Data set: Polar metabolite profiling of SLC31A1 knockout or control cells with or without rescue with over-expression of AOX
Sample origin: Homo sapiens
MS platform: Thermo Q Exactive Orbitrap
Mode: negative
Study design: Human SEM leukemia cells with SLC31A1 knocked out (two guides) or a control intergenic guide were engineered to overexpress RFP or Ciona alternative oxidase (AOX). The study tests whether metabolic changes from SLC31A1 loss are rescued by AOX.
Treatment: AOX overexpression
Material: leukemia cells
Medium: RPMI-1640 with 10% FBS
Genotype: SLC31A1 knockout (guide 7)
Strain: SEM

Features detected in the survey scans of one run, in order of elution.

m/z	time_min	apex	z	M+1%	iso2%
121.030	15.76	3.7e5	-	-	-
117.019	15.81	4.0e5	1	8	-
89.025	15.86	5.4e5	-	-	-
166.055	15.91	1.0e5	-	-	-
80.965	15.94	5.2e5	-	-	-
89.025	15.99	5.4e5	-	-	-
91.022	15.99	4.5e5	-	-	-
121.030	16.07	3.6e5	-	-	-
173.958	16.09	7.8e4	-	-	-
298.914	16.14	8.4e4	-	-	-
128.035	16.17	6.5e5	-	-	-
135.030	16.20	1.2e6	-	-	-
172.958	16.20	7.2e5	-	-	-
232.925	16.20	1.1e5	-	-	-
237.125	16.20	1.1e5	-	-	-
89.025	16.25	5.5e5	-	-	-
91.022	16.25	3.9e5	-	-	-
80.965	16.30	5.7e5	-	-	-
117.019	16.30	3.7e5	-	-	-
96.970	16.33	3.0e5	-	-	-
127.004	16.38	4.0e5	-	-	-
154.948	16.40	2.9e5	-	-	-
328.926	16.40	2.2e5	-	-	-
357.011	16.43	8.8e4	-	-	-
121.030	16.53	3.6e5	-	-	-
91.022	16.61	4.2e5	-	-	-
117.019	16.64	3.6e5	-	-	-
99.009	16.72	4.3e5	-	-	-
117.019	16.82	3.9e5	-	-	-
91.022	16.87	4.4e5	1	3	-
89.024	16.90	5.5e5	-	-	-
117.019	16.90	3.8e5	-	-	-
121.030	16.90	3.7e5	-	-	-
89.024	17.00	4.9e5	-	-	-
94.993	17.03	2.3e5	-	-	-
250.948	17.05	1.6e5	-	-	-
314.886	17.16	9.6e4	-	-	-
89.024	17.18	5.3e5	1	4	-
99.009	17.18	4.4e5	1	5	-
127.004	17.18	3.6e5	-	-	-
128.035	17.21	6.7e5	-	-	-
121.030	17.21	3.6e5	-	-	-
96.970	17.21	2.6e5	-	-	-
365.994	17.23	7.2e4	-	-	-
172.971	17.29	1.3e5	-	-	-
154.960	17.36	9.6e4	-	-	-
254.919	17.38	1.1e5	-	-	-
99.009	17.39	4.3e5	-	-	-
94.993	17.44	2.8e5	-	-	-
180.958	17.44	9.3e4	-	-	-
244.906	17.47	1.0e5	-	-	-
204.914	17.47	8.8e4	-	-	-
350.871	17.51	7.5e4	-	-	-
94.993	17.52	2.9e5	-	-	-
310.878	17.52	8.4e4	-	-	-
416.842	17.52	8.0e4	-	-	-
89.024	17.57	5.4e5	-	-	-
121.030	17.62	4.0e5	-	-	-
91.022	17.65	4.9e5	-	-	-
127.004	17.65	3.5e5	-	-	-
120.972	17.65	1.0e5	-	-	-
789.743	17.65	9.6e4	-	-	-
878.714	17.65	6.8e4	-	-	-
80.965	17.67	5.3e5	-	-	-
112.988	17.67	2.0e5	-	-	-
792.748	17.67	8.2e4	-	-	-
852.724	17.67	6.7e4	-	-	-
117.019	17.70	4.0e5	-	-	-
860.722	17.70	1.4e5	-	-	-
825.064	17.70	9.7e4	-	-	-
456.835	17.72	7.0e4	-	-	-
865.733	17.72	8.0e4	-	-	-
375.871	17.75	7.3e4	-	-	-
162.952	17.77	4.5e5	-	-	-
294.921	17.77	3.1e5	-	-	-
124.972	17.77	3.0e5	-	-	-
122.963	17.77	1.9e5	-	-	-
188.930	17.77	1.8e5	-	-	-
412.887	17.77	1.1e5	-	-	-
103.028	17.77	9.9e4	-	-	-
478.858	17.77	7.2e4	-	-	-
286.974	17.77	6.8e4	-	-	-
684.112	17.79	6.7e4	-	-	-
164.978	17.80	1.2e6	-	-	-
124.002	17.80	5.5e5	-	-	-
150.963	17.80	3.6e5	-	-	-
167.961	17.80	3.4e5	-	-	-
172.958	17.80	2.0e5	-	-	-
944.027	17.80	1.9e5	-	-	-
79.865	17.80	1.8e5	-	-	-
220.919	17.80	1.8e5	-	-	-
372.894	17.80	1.6e5	-	-	-
146.987	17.80	1.5e5	-	-	-
140.934	17.80	1.4e5	-	-	-
600.818	17.80	1.1e5	-	-	-
70.312	17.80	9.4e4	-	-	-
138.015	17.80	8.7e4	-	-	-
335.064	17.80	8.0e4	-	-	-
454.853	17.80	7.6e4	-	-	-
417.862	17.80	7.4e4	-	-	-
350.930	17.80	6.7e4	-	-	-
480.853	17.82	9.1e5	-	-	-
343.897	17.82	6.1e5	-	-	-
402.884	17.82	5.4e5	-	-	-
294.920	17.82	4.6e5	-	-	-
246.898	17.82	3.8e5	-	-	-
571.822	17.82	2.4e5	-	-	-
449.862	17.82	2.4e5	-	-	-
838.398	17.82	2.2e5	-	-	-
489.854	17.82	2.1e5	-	-	-
628.831	17.82	1.9e5	-	-	-
803.074	17.82	1.9e5	-	-	-
228.838	17.82	1.9e5	-	-	-
441.894	17.82	1.7e5	-	-	-
383.889	17.82	1.7e5	-	-	-
458.827	17.82	1.6e5	-	-	-
100.002	17.82	1.5e5	-	-	-
182.005	17.82	1.5e5	-	-	-
248.895	17.82	1.3e5	-	-	-
270.961	17.82	1.3e5	-	-	-
587.852	17.82	1.3e5	-	-	-
483.875	17.82	1.2e5	-	-	-
394.853	17.82	1.0e5	-	-	-
586.819	17.82	9.9e4	-	-	-
466.859	17.82	9.9e4	-	-	-
76.200	17.82	9.8e4	-	-	-
351.962	17.82	8.5e4	-	-	-
246.930	17.82	8.4e4	-	-	-
100.219	17.82	7.7e4	-	-	-
336.901	17.84	9.2e5	-	-	-
392.856	17.84	1.8e5	-	-	-
226.018	17.85	1.4e6	1	11	-
696.775	17.85	3.2e5	-	-	-
620.816	17.85	3.2e5	-	-	-
789.744	17.85	2.6e5	-	-	-
698.277	17.85	1.8e5	-	-	-
122.025	17.85	1.7e5	-	-	-
354.892	17.85	1.2e5	-	-	-
285.990	17.85	9.5e4	-	-	-
498.819	17.85	9.4e4	-	-	-
758.760	17.87	1.4e6	1	24	-
802.742	17.87	1.1e6	-	-	-
368.885	17.87	9.1e5	-	-	-
732.095	17.87	6.9e5	-	-	-
719.267	17.87	6.6e5	-	-	-
295.406	17.87	6.4e5	-	-	-
838.064	17.87	4.9e5	-	-	-
244.963	17.87	4.8e5	-	-	-
180.926	17.87	4.5e5	-	-	-
686.782	17.87	4.2e5	-	-	-
237.932	17.87	4.1e5	-	-	-
286.891	17.87	4.0e5	-	-	-
560.819	17.87	3.8e5	-	-	-
633.798	17.87	3.7e5	-	-	-
845.231	17.87	3.5e5	-	-	-
99.006	17.87	3.5e5	-	-	-
352.863	17.87	3.1e5	-	-	-
739.763	17.87	2.9e5	-	-	-
898.211	17.87	2.9e5	-	-	-
751.261	17.87	2.0e5	-	-	-
315.402	17.87	2.0e5	-	-	-
82.973	17.87	1.9e5	-	-	-
138.999	17.87	1.6e5	-	-	-
402.373	17.87	1.3e5	-	-	-
199.955	17.87	1.3e5	-	-	-
91.638	17.87	1.2e5	-	-	-
601.805	17.87	9.3e4	-	-	-
87.974	17.87	7.9e4	-	-	-
321.915	17.87	7.4e4	-	-	-
227.948	17.89	1.3e6	1	10	-
277.925	17.89	1.0e6	-	-	-
465.856	17.89	8.5e5	-	-	-
522.863	17.89	5.9e5	-	-	-
508.837	17.89	4.0e5	-	-	-
505.849	17.89	3.8e5	-	-	-
400.911	17.89	1.4e5	-	-	-
190.955	17.89	1.3e6	-	-	-
184.968	17.89	1.3e6	-	-	-
256.927	17.89	1.1e6	-	-	-
897.710	17.89	1.0e6	-	-	-
82.975	17.89	9.9e5	-	-	-
206.950	17.89	9.5e5	-	-	-
362.892	17.89	7.7e5	-	-	-
860.053	17.89	7.1e5	-	-	-
950.694	17.89	5.3e5	-	-	-
970.690	17.89	4.9e5	-	-	-
588.837	17.89	4.5e5	-	-	-
111.009	17.89	4.4e5	-	-	-
825.232	17.89	3.7e5	-	-	-
91.639	17.89	3.5e5	-	-	-
156.955	17.89	3.0e5	-	-	-
567.832	17.89	2.9e5	-	-	-
225.969	17.89	2.5e5	-	-	-
211.953	17.89	2.5e5	-	-	-
838.731	17.89	2.2e5	-	-	-
420.865	17.89	1.8e5	-	-	-
378.887	17.89	1.8e5	-	-	-
182.989	17.89	1.7e5	-	-	-
648.121	17.89	1.6e5	-	-	-
288.888	17.89	1.5e5	-	-	-
683.778	17.89	1.4e5	-	-	-
352.946	17.89	1.2e5	-	-	-
354.860	17.89	1.2e5	-	-	-
70.313	17.89	1.2e5	-	-	-
694.805	17.89	1.2e5	-	-	-
363.887	17.89	1.1e5	-	-	-
579.812	17.91	1.3e6	1	16	-
526.829	17.91	6.8e5	-	-	-
574.821	17.91	2.2e5	-	-	-
368.385	17.92	1.3e6	-	-	-
482.871	17.92	1.2e6	-	-	-
908.712	17.92	1.2e6	1	13	-
877.714	17.92	1.2e6	1	16	-
312.915	17.92	1.1e6	-	-	-
613.803	17.92	1.1e6	1	36	-
507.836	17.92	8.9e5	-	-	-
272.922	17.92	8.7e5	-	-	-
864.725	17.92	6.9e5	1	35	-
613.302	17.92	6.3e5	-	-	-
442.866	17.92	6.2e5	-	-	-
633.298	17.92	5.5e5	-	-	-
666.283	17.92	5.4e5	2	106	-
654.791	17.92	5.3e5	-	-	-
228.920	17.92	5.1e5	-	-	-
270.929	17.92	5.0e5	-	-	-
983.679	17.92	4.9e5	-	-	-
560.318	17.92	4.6e5	-	-	-
873.385	17.92	4.4e5	-	-	-
739.262	17.92	4.3e5	-	-	-
760.759	17.92	3.6e5	-	-	-
481.888	17.92	3.6e5	-	-	-
895.374	17.92	3.3e5	-	-	-
878.215	17.92	2.9e5	2	63	-
726.781	17.92	2.6e5	-	-	-
580.315	17.92	2.4e5	2	90	-
165.974	17.92	2.3e5	-	-	-
271.946	17.92	2.1e5	-	-	-
779.765	17.92	2.0e5	-	-	-
103.413	17.92	1.9e5	-	-	-
873.718	17.92	1.7e5	-	-	-
297.915	17.92	1.6e5	-	-	-
377.910	17.92	1.3e5	-	-	-
82.087	17.92	1.3e5	-	-	-
590.816	17.92	1.3e5	-	-	-
305.920	17.92	1.3e5	-	-	-
611.815	17.92	1.2e5	-	-	-
85.752	17.92	1.2e5	-	-	-
401.081	17.92	1.1e5	-	-	-
400.652	17.92	1.1e5	-	-	-
100.219	17.92	1.0e5	-	-	-
73.727	17.92	9.6e4	-	-	-
286.974	17.92	8.2e4	-	-	-
257.922	17.92	7.7e4	-	-	-
440.798	17.94	1.0e5	-	-	-
400.658	17.94	6.8e4	-	-	-
171.961	17.94	8.3e5	-	-	-
296.920	17.94	8.1e5	-	-	-
484.851	17.94	6.9e5	-	-	-
792.247	17.94	5.7e5	-	-	-
375.923	17.94	5.6e5	-	-	-
754.088	17.94	5.4e5	-	-	-
767.419	17.94	5.4e5	-	-	-
124.002	17.94	5.3e5	-	-	-
686.281	17.94	4.7e5	-	-	-
706.784	17.94	3.4e5	-	-	-
408.884	17.94	2.9e5	-	-	-
692.787	17.94	2.8e5	-	-	-
825.064	17.94	2.7e5	-	-	-
127.004	17.94	2.5e5	-	-	-
754.423	17.94	2.3e5	-	-	-
230.948	17.94	2.2e5	-	-	-
812.748	17.94	2.0e5	-	-	-
454.352	17.94	1.8e5	2	58	-
100.002	17.94	1.5e5	-	-	-
191.951	17.94	1.3e5	-	-	-
645.293	17.94	1.3e5	-	-	-
527.330	17.94	1.3e5	-	-	-
417.862	17.94	1.1e5	-	-	-
246.981	17.94	1.0e5	-	-	-
83.726	17.94	9.9e4	-	-	-
387.879	17.94	9.8e4	-	-	-
394.853	17.94	7.7e4	-	-	-
256.237	17.94	7.4e4	-	-	-
547.828	17.96	5.2e5	1	52	-
164.964	17.97	9.6e5	-	-	-
348.889	17.97	8.1e5	-	-	-
789.409	17.97	7.0e5	-	-	-
162.966	17.97	5.8e5	-	-	-
163.994	17.97	5.7e5	-	-	-
468.856	17.97	4.9e5	-	-	-
163.015	17.97	2.6e5	-	-	-
369.387	17.97	1.7e5	-	-	-
335.398	17.97	1.5e5	-	-	-
646.791	17.97	1.5e5	-	-	-
349.390	17.97	1.3e5	-	-	-
555.827	17.97	1.3e5	-	-	-
76.200	17.97	1.1e5	-	-	-
295.037	17.97	1.0e5	-	-	-
587.852	17.97	9.8e4	-	-	-
351.963	17.97	8.1e4	-	-	-
400.814	17.99	2.0e5	-	-	-
334.855	17.99	1.9e5	-	-	-
400.911	17.99	1.8e5	-	-	-
294.870	17.99	1.8e5	-	-	-
228.956	17.99	1.5e5	-	-	-
294.939	17.99	1.5e5	-	-	-
294.877	17.99	1.4e5	-	-	-
334.929	17.99	1.4e5	-	-	-
440.924	17.99	1.0e5	-	-	-
268.895	17.99	8.7e4	-	-	-
683.444	17.99	4.6e5	-	-	-
123.971	17.99	3.7e5	-	-	-
134.973	17.99	3.6e5	-	-	-
185.976	17.99	3.1e5	-	-	-
168.962	17.99	2.1e5	-	-	-
866.724	17.99	2.1e5	-	-	-
898.712	17.99	1.7e5	-	-	-
171.139	17.99	1.5e5	-	-	-
266.929	17.99	1.5e5	-	-	-
412.887	17.99	1.2e5	-	-	-
123.004	17.99	1.2e5	-	-	-
395.968	17.99	7.6e4	-	-	-
285.006	17.99	6.8e4	-	-	-
243.979	18.01	3.6e5	-	-	-
334.939	18.01	2.1e5	-	-	-
400.924	18.01	2.0e5	-	-	-
388.888	18.01	2.0e5	-	-	-
228.913	18.01	1.5e5	-	-	-
334.863	18.01	1.5e5	-	-	-
294.932	18.01	1.0e5	-	-	-
684.112	18.01	9.6e4	-	-	-
540.821	18.01	7.9e4	-	-	-
348.388	18.02	1.5e6	-	-	-
140.978	18.02	1.3e6	-	-	-
147.963	18.02	5.6e5	-	-	-
162.954	18.02	5.0e5	-	-	-
772.250	18.02	4.6e5	-	-	-
944.028	18.02	2.3e5	-	-	-
188.930	18.02	2.1e5	-	-	-
271.962	18.02	9.9e4	-	-	-
478.858	18.02	9.7e4	-	-	-
246.943	18.02	8.1e4	-	-	-
392.938	18.02	7.7e4	-	-	-
228.909	18.03	1.6e5	-	-	-
403.879	18.03	8.5e4	-	-	-
653.798	18.04	4.5e5	-	-	-
673.800	18.04	3.0e5	-	-	-
122.025	18.04	1.7e5	-	-	-
84.991	18.04	1.6e5	-	-	-
355.902	18.04	1.3e5	-	-	-
102.990	18.04	9.9e4	-	-	-
172.958	18.06	2.4e5	-	-	-
898.212	18.06	1.7e5	-	-	-
790.078	18.06	1.6e5	-	-	-
402.373	18.06	9.5e4	-	-	-
122.931	18.06	9.4e4	-	-	-
254.929	18.06	7.4e4	-	-	-
417.903	18.08	9.4e4	-	-	-
127.004	18.09	2.1e5	-	-	-
803.074	18.09	1.6e5	-	-	-
860.388	18.09	1.3e5	-	-	-
200.998	18.09	1.1e5	-	-	-
81.015	18.09	1.0e5	-	-	-
257.922	18.09	1.0e5	-	-	-
188.870	18.09	8.0e4	-	-	-
228.014	18.09	7.9e4	-	-	-
162.947	18.09	6.8e4	-	-	-
228.841	18.11	1.7e5	-	-	-
98.025	18.11	1.4e5	-	-	-
99.020	18.11	1.3e5	-	-	-
838.400	18.11	9.5e4	-	-	-
229.027	18.11	8.5e4	-	-	-
767.419	18.14	1.8e5	-	-	-
852.716	18.14	1.5e5	-	-	-
199.955	18.14	1.1e5	-	-	-
79.865	18.14	9.5e4	-	-	-
162.954	18.16	3.4e5	-	-	-
306.922	18.16	1.3e5	-	-	-
409.357	18.16	9.4e4	-	-	-
134.986	18.16	7.8e4	-	-	-
726.752	18.19	2.7e5	-	-	-
673.770	18.21	3.1e5	-	-	-
567.803	18.21	2.3e5	-	-	-
746.747	18.21	2.2e5	-	-	-
779.735	18.21	2.0e5	1	37	-
356.873	18.21	8.2e4	-	-	-
830.053	18.21	8.0e4	-	-	-
620.786	18.23	2.1e5	1	23	-
162.968	18.24	2.5e5	-	-	-
693.767	18.24	2.2e5	-	-	-
799.732	18.24	1.9e5	-	-	-
668.766	18.24	1.5e5	1	20	30
461.838	18.24	1.3e5	1	27	-
112.988	18.24	1.2e5	-	-	-
832.716	18.24	1.2e5	-	-	-
885.700	18.24	9.8e4	-	-	-
408.856	18.26	7.7e5	-	-	-
587.799	18.26	1.1e5	-	-	-
456.835	18.26	1.4e6	1	5	-
522.806	18.26	8.3e5	1	6	9
